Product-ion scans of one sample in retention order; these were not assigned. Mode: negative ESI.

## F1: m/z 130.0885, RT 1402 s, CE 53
51.7808	29
53.5821	23
61.9883	999
74.3961	23
93.1907	25
113.0637	23
114.2135	27
128.2468	31

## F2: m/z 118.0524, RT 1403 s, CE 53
72.0093	523
74.0252	999
91.9908	676
118.0524	421

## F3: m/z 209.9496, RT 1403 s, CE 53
61.9884	999
71.9853	107
75.9594	110
84.0012	116
89.8606	108
91.9925	247
99.0316	127
103.8908	100
126.8653	132
159.8862	123
170.2028	123

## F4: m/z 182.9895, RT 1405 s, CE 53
68.9959	999
112.9872	245

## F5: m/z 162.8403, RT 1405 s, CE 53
54.3862	26
59.4513	24
61.9884	160
72.9998	23
74.6018	25
162.8405	999

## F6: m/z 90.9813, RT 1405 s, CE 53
50.9665	896
62.1823	927
71.3724	999
74.8563	968

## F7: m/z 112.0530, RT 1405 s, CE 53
51.8222	109
58.8014	127
64.1034	131
83.1754	128
91.9902	275
110.3457	131
112.0532	999

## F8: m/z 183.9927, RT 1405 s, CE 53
50.9998	71
57.9758	117
68.9958	999
69.9993	431
77.9087	82
91.9894	91
109.0792	77
113.9906	268
119.9648	103
124.0280	87
150.1331	82
155.1555	79

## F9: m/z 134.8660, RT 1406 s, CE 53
65.0145	379
66.0100	146
89.0250	279
91.9916	160
92.0262	999
134.8661	685

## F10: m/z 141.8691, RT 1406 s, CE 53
62.6510	518
67.4392	620
91.9936	999
117.4127	624

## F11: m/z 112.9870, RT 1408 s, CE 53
68.9958	999
91.9917	35
112.9874	35

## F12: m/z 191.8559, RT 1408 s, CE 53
61.9884	999
69.0721	66
81.8683	54
145.8637	555
163.8745	324

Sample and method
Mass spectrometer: Thermo Q Exactive Orbitrap
Run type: blank
Data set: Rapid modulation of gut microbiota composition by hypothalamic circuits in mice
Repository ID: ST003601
